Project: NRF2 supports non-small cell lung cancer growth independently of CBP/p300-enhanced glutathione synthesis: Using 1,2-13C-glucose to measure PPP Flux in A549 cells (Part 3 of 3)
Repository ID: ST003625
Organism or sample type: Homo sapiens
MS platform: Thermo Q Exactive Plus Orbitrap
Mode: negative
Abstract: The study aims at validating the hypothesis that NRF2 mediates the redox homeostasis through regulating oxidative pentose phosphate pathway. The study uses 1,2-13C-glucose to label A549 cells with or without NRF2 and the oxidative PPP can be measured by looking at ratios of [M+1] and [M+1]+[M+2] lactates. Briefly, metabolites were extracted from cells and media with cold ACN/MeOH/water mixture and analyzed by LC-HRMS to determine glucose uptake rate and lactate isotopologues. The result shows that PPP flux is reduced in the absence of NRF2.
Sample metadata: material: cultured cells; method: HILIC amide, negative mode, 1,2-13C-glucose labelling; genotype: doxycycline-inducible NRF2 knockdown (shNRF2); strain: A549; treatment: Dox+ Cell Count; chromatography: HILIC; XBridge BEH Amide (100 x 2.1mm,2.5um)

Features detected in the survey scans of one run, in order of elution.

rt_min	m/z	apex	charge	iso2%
3.74	314.137	3.7e5	1	28
3.74	88.003	2.3e6	-	-
3.74	75.007	1.6e6	-	-
3.74	116.933	1.1e6	-	-
3.74	371.149	1.0e6	1	24
3.74	116.927	9.1e5	-	-
3.74	115.039	7.1e5	-	-
3.74	102.018	5.0e5	-	-
3.74	131.034	3.5e5	-	-
3.74	215.032	3.2e5	-	-
3.75	114.935	2.3e6	-	-
3.75	257.079	4.9e5	-	-
3.75	74.023	1.4e6	-	-
3.75	369.152	5.1e5	-	-
3.75	217.083	3.1e5	-	-
3.76	330.114	4.9e6	1	5
3.76	116.034	2.6e6	1	12
3.76	328.116	1.9e6	1	16
3.76	98.023	1.5e6	1	10
3.76	71.013	1.5e6	-	-
3.76	230.007	1.1e6	1	11
3.76	214.033	1.1e6	1	22
3.76	326.109	8.4e5	1	-
3.76	331.055	7.9e5	1	80
3.76	228.049	6.9e5	1	-
3.76	244.023	6.4e5	1	-
3.76	104.034	5.4e5	-	-
3.76	129.055	4.9e5	-	-
3.76	315.081	3.7e5	-	-
3.76	84.044	3.6e5	-	-
3.76	328.107	2.2e6	1	6
3.76	61.017	1.9e6	-	-
3.76	317.079	4.2e5	-	-
3.77	116.070	1.3e6	-	-
3.77	337.906	3.2e5	-	-
3.78	168.989	3.6e6	1	-
3.78	232.005	1.7e6	1	8
3.78	212.979	1.4e6	-	-
3.78	246.021	1.1e6	1	8
3.78	335.051	3.1e5	-	-
3.78	157.086	3.2e5	-	-
3.79	216.031	1.6e6	1	-
3.79	230.047	9.7e5	1	-
3.79	112.050	5.3e5	-	-
3.79	140.985	3.3e5	-	-
3.79	116.071	2.1e6	-	-
3.80	123.901	6.3e5	-	-
3.80	91.030	5.1e6	-	-
3.80	172.957	3.9e5	-	-
3.81	65.013	1.6e6	-	-
3.81	61.987	6.2e5	-	-
3.81	184.097	6.1e5	-	-
3.81	157.011	3.7e5	-	-
3.82	222.979	3.5e5	-	-
3.83	196.022	1.1e6	1	-
3.83	211.996	9.1e5	-	-
3.83	210.038	8.1e5	1	-
3.83	226.012	8.3e5	1	10
3.83	217.039	3.3e5	-	-
3.84	61.017	2.8e6	-	-
3.84	224.978	5.0e5	-	-
3.84	322.955	3.7e5	-	-
3.84	238.994	5.7e5	-	-
3.84	336.971	4.6e5	-	-
3.84	352.945	6.1e5	-	-
3.84	338.929	6.0e5	-	-
3.84	254.968	5.3e5	-	-
3.84	156.983	3.3e5	-	-
3.84	156.985	3.0e5	-	-
3.85	267.082	8.8e5	-	-
3.85	265.075	4.2e5	-	-
3.85	240.952	4.0e5	-	-
3.85	229.084	1.9e6	-	-
3.85	312.121	1.1e6	-	-
3.85	227.077	6.9e5	-	-
3.85	126.010	6.8e5	-	-
3.85	165.067	6.2e5	-	-
3.85	198.074	3.6e5	-	-
3.85	243.099	3.4e5	-	-
3.86	300.157	4.1e6	-	-
3.86	332.130	3.8e6	-	-
3.86	273.110	2.3e6	1	-
3.86	298.151	1.4e6	-	-
3.86	275.117	1.1e6	-	-
3.86	330.123	1.1e6	-	-
3.86	330.168	7.1e5	-	-
3.86	271.103	6.7e5	-	-
3.86	217.048	5.1e5	-	-
3.86	153.066	4.1e5	-	-
3.86	310.115	4.1e5	-	-
3.86	311.014	3.6e5	-	-
3.86	168.988	3.5e6	-	-
3.86	219.055	9.0e5	-	-
3.86	132.029	7.9e5	-	-
3.86	203.067	3.6e5	-	-
3.87	306.086	4.5e6	1	-
3.87	195.033	3.3e6	1	-
3.87	125.956	3.5e5	-	-
3.87	206.010	2.2e6	-	-
3.87	81.952	1.0e6	-	-
3.87	347.044	7.1e5	-	-
3.87	171.065	5.1e5	-	-
3.87	521.033	3.3e5	-	-
3.88	537.008	2.6e6	1	22
3.88	499.051	2.4e6	-	-
3.88	106.980	9.9e5	-	-
3.88	576.960	5.9e5	-	-
3.88	411.993	4.3e5	-	-
3.88	297.280	3.8e5	-	-
3.88	80.964	3.7e5	-	-
3.88	501.047	3.7e5	-	-
3.88	165.018	3.2e5	-	-
3.88	368.981	3.1e5	-	-
3.88	574.963	1.6e6	-	-
3.88	433.975	5.0e5	-	-
3.88	171.102	4.6e5	-	-
3.88	227.201	4.3e5	-	-
3.88	197.039	4.0e5	-	-
3.88	126.047	3.3e5	-	-
3.89	125.003	3.4e6	-	-
3.89	449.949	2.3e6	-	-
3.89	304.071	8.6e5	-	-
3.89	612.919	7.2e5	-	-
3.89	451.946	6.7e5	-	-
3.89	273.000	5.8e5	-	-
3.89	94.980	5.3e5	-	-
3.89	288.067	5.3e5	-	-
3.89	533.910	3.4e5	-	-
3.89	614.916	3.1e5	-	-
3.89	362.137	5.0e6	1	-
3.89	311.115	2.7e6	-	-
3.89	364.153	1.4e6	-	-
3.89	384.955	7.8e5	-	-
3.89	547.925	7.0e5	-	-
3.89	209.966	5.5e5	-	-
3.89	213.185	4.7e5	-	-
3.89	370.939	4.6e5	-	-
3.89	310.107	4.2e5	-	-
3.89	290.972	4.2e5	-	-
3.89	95.980	3.2e5	-	-
3.89	185.118	3.2e5	-	-
3.90	119.034	3.6e6	-	-
3.90	146.081	2.2e6	-	-
3.90	217.039	1.7e6	-	-
3.90	343.037	1.7e6	-	-
3.90	330.114	1.6e6	-	-
3.90	271.095	1.6e6	-	-
3.90	367.174	1.4e6	-	-
3.90	296.135	1.2e6	-	-
3.90	482.932	5.8e5	-	-
3.90	273.101	5.8e5	-	-
3.90	219.036	4.3e5	-	-
3.90	197.939	4.2e5	-	-
3.90	303.179	4.8e6	1	-
3.90	163.051	4.7e6	-	-
3.90	279.042	4.3e6	-	-
3.90	73.019	3.1e6	1	-
3.90	300.157	2.8e6	1	-
3.90	145.041	2.5e6	-	-
3.90	179.055	2.5e6	-	-
3.90	101.023	2.2e6	-	-
3.90	227.068	2.1e6	-	-
3.90	71.013	2.1e6	-	-
3.90	185.093	1.5e6	-	-
3.90	121.041	1.2e6	-	-
3.90	191.994	1.2e6	-	-
3.90	93.048	1.1e6	-	-
3.90	241.084	1.1e6	-	-
3.90	232.105	1.0e6	-	-
3.90	133.041	1.0e6	-	-
3.90	91.036	1.0e6	-	-
3.90	319.961	7.5e5	-	-
3.90	113.023	7.5e5	-	-
3.90	168.089	7.0e5	-	-
3.90	102.027	5.7e5	-	-
3.90	161.045	5.3e5	-	-
3.90	302.173	4.7e5	-	-
3.90	87.035	4.6e5	-	-
3.90	184.058	4.5e5	-	-
3.90	114.027	4.4e5	-	-
3.90	130.930	4.1e5	-	-
3.90	225.061	3.5e5	-	-
3.90	131.034	3.3e5	-	-
3.90	303.987	3.0e5	-	-
3.91	124.065	2.7e6	-	-
3.91	117.048	1.6e6	-	-
3.91	103.030	1.5e6	-	-
3.91	417.939	1.4e6	-	-
3.91	61.025	1.3e6	-	-
3.91	198.074	1.2e6	-	-
3.91	92.042	1.1e6	-	-
3.91	271.107	8.8e5	-	-
3.91	73.025	8.4e5	-	-
3.91	167.082	8.1e5	-	-
3.91	86.032	7.8e5	-	-
3.91	246.121	6.5e5	-	-
3.91	72.019	5.7e5	-	-
3.91	74.031	5.1e5	-	-
3.91	72.016	5.0e5	-	-
3.91	97.019	4.6e5	-	-
3.91	90.029	3.9e5	-	-
3.91	132.037	3.8e5	-	-
3.91	419.936	3.5e5	-	-
3.91	127.030	3.3e5	-	-
3.91	278.044	2.9e6	-	-
3.91	200.032	2.6e6	-	-
3.91	114.055	2.3e6	-	-
3.91	264.028	1.6e6	1	-
3.91	403.923	8.4e5	-	-
3.91	515.915	6.0e5	-	-
3.91	501.900	5.0e5	-	-
3.91	105.048	5.0e5	-	-
3.91	104.042	4.6e5	-	-
3.91	166.076	4.6e5	-	-
3.91	316.000	4.0e5	-	-
3.92	61.017	3.7e6	-	-
3.92	218.022	1.1e6	-	-
3.92	156.983	9.6e5	-	-
3.92	376.021	4.8e5	-	-
3.92	312.026	4.0e5	-	-
3.92	410.003	6.3e5	-	-
3.92	395.987	3.5e5	-	-
3.92	228.064	3.4e5	-	-
3.92	413.977	3.1e5	-	-
3.92	144.972	5.1e6	-	-
3.92	156.982	1.2e6	-	-
3.94	156.983	1.5e6	-	-
3.94	226.936	1.0e6	-	-
3.94	196.058	5.5e5	-	-
3.94	115.039	4.3e5	-	-
3.94	187.001	3.2e5	-	-
3.94	507.980	3.1e5	-	-
3.94	159.991	1.1e6	-	-
3.94	393.972	1.0e6	-	-
3.94	310.010	7.5e5	-	-
3.94	522.866	5.9e5	-	-
3.94	310.898	5.7e5	-	-
3.94	408.875	5.1e5	-	-
3.94	589.926	3.7e5	-	-
3.94	506.852	3.1e5	-	-
3.95	324.914	3.7e6	-	-
3.95	198.017	3.2e6	1	12
3.95	422.891	2.9e6	1	35
3.95	407.987	1.8e6	1	26
3.95	520.868	1.3e6	-	-
3.95	156.928	1.2e6	-	-
3.95	505.964	1.1e6	1	30
3.95	326.912	8.4e5	-	-
3.95	491.949	6.7e5	-	-
3.95	156.975	5.3e5	-	-
3.95	157.001	5.2e5	-	-
3.95	603.941	4.9e5	-	-
3.95	295.994	3.7e5	-	-
3.95	118.930	3.2e5	-	-
3.95	157.003	3.1e5	-	-
3.95	534.883	4.2e6	-	-
3.95	646.877	3.0e6	-	-
3.95	550.897	2.4e6	1	19
3.95	158.994	2.2e6	-	-
3.95	157.054	1.8e6	-	-
3.95	130.957	9.3e5	-	-
3.95	618.845	7.5e5	-	-
3.95	440.903	3.9e5	-	-
3.95	296.126	3.4e5	-	-
3.96	156.984	2.0e6	-	-
3.96	452.920	5.1e6	-	-
3.96	91.030	3.6e6	-	-
3.96	620.843	3.7e5	-	-
3.96	97.976	3.2e5	-	-
3.97	632.861	2.0e6	-	-
3.97	156.926	1.8e6	-	-
3.97	634.859	9.3e5	-	-
3.97	744.854	6.8e5	1	-
3.97	535.887	5.7e5	-	-
3.97	353.948	3.0e6	-	-
3.98	242.950	8.7e5	-	-
3.98	134.942	3.4e5	-	-
3.98	61.017	3.3e6	-	-
3.98	454.918	5.9e5	-	-
3.98	60.019	4.4e5	-	-
3.98	344.098	4.1e5	-	-
3.98	168.089	3.3e5	-	-
3.98	117.048	1.1e6	-	-
3.98	185.093	5.8e5	-	-
3.98	246.121	5.1e5	-	-
3.98	647.880	5.1e5	-	-
3.98	746.852	4.4e5	-	-
3.98	538.880	3.0e5	-	-
3.99	648.875	1.2e6	-	-
3.99	91.036	6.6e5	-	-
3.99	73.025	6.4e5	-	-
3.99	95.980	3.5e5	-	-
3.99	633.864	3.4e5	-	-
3.99	716.822	3.3e5	-	-
3.99	256.966	2.1e6	-	-
3.99	453.924	6.6e5	-	-
3.99	341.931	4.4e5	-	-
4.00	132.945	8.8e5	-	-
4.00	61.017	3.9e6	1	-
4.00	139.974	8.8e5	-	-
4.00	143.030	6.1e5	-	-
4.01	451.925	2.2e6	-	-
4.01	435.952	3.7e5	-	-
4.01	732.836	3.6e5	-	-
4.01	536.881	1.6e6	-	-
4.01	436.946	6.0e5	-	-
4.01	356.941	5.9e5	-	-
4.01	730.839	5.8e5	-	-
4.01	142.969	5.2e5	-	-
4.01	117.074	4.3e5	-	-
4.02	630.902	5.9e5	-	-
4.02	156.999	8.5e5	-	-
4.02	518.909	7.1e5	-	-
4.03	434.948	2.5e6	-	-
4.03	156.926	1.8e6	-	-
4.03	534.924	3.8e5	-	-
4.03	134.046	2.4e6	-	-
4.03	156.984	1.9e6	-	-
4.03	156.985	1.7e6	-	-
4.03	616.887	4.3e5	-	-
4.03	336.971	3.5e6	1	15
4.03	420.933	1.4e6	1	23
4.03	532.925	1.1e6	-	-
4.03	311.296	3.0e5	-	-
4.04	322.955	1.5e6	-	-
4.04	406.917	3.5e5	-	-
4.04	308.940	3.3e5	-	-
4.04	157.055	7.0e5	-	-
4.05	238.994	2.2e6	-	-
4.05	135.029	1.1e6	-	-
4.06	224.978	7.8e5	-	-
4.06	310.956	3.0e5	-	-
4.06	134.046	3.2e6	-	-
4.07	148.043	4.0e5	-	-
4.07	418.974	4.4e5	-	-
4.08	89.023	3.7e6	-	-
4.08	180.033	8.9e5	1	16
4.08	233.007	5.4e5	-	-
4.08	182.056	5.1e5	-	-
4.08	196.058	3.6e5	-	-
4.09	181.028	1.7e6	1	6
4.09	263.097	6.0e5	-	-
4.09	116.933	5.4e5	-	-
4.09	159.040	3.4e5	-	-
4.10	61.017	4.3e6	-	-
4.10	136.032	3.3e6	-	-
4.10	91.030	2.5e6	1	-
4.10	112.984	2.3e6	1	-
4.10	119.016	1.4e6	1	-
4.10	181.071	1.3e6	1	-
4.10	149.044	1.0e6	-	-
4.10	75.007	8.1e5	-	-
4.10	119.034	7.6e5	-	-
4.10	102.055	6.2e5	-	-
4.10	218.991	4.6e5	-	-
4.10	143.070	4.1e5	-	-
4.10	141.070	3.6e5	-	-
4.10	196.036	3.2e5	-	-
4.10	183.078	3.1e6	-	-
4.10	142.019	2.0e6	-	-
4.10	141.010	3.6e5	-	-
4.11	203.017	2.4e6	1	4
4.11	195.033	1.2e6	-	-
4.11	125.017	7.2e5	-	-
4.11	105.018	6.0e5	-	-
4.11	115.039	4.8e5	-	-
4.11	87.007	3.8e5	-	-
4.11	239.077	3.1e5	-	-
4.12	114.935	1.2e6	-	-
4.12	94.979	3.7e5	-	-
4.12	212.979	1.4e6	1	-
4.12	138.039	9.4e5	-	-
4.12	179.037	5.3e5	-	-
4.12	209.004	4.5e5	-	-
4.12	117.018	4.3e5	-	-
4.12	128.034	3.4e5	-	-
4.13	89.023	4.4e6	-	-
4.13	75.007	1.3e6	-	-
4.13	61.987	1.1e6	-	-
4.13	123.901	8.3e5	-	-
4.13	172.957	6.0e5	-	-
4.13	260.075	3.6e5	-	-
4.13	83.024	3.6e5	-	-
4.13	116.927	3.3e5	-	-
4.13	155.001	1.6e6	-	-
4.13	82.953	3.2e5	-	-
4.14	102.055	3.4e6	1	-
4.14	293.049	1.5e6	1	8
4.14	220.007	1.1e6	-	-
4.14	73.028	4.4e5	-	-
4.14	114.055	5.1e6	-	-
4.14	168.988	3.9e6	-	-
4.14	305.023	4.1e5	-	-
4.14	196.994	4.0e5	-	-
4.14	235.981	3.8e5	-	-
4.14	151.051	3.6e5	-	-
4.15	149.045	2.4e6	-	-
4.15	217.032	2.3e6	1	3
4.15	255.233	1.3e6	-	-
4.15	114.935	1.3e6	-	-
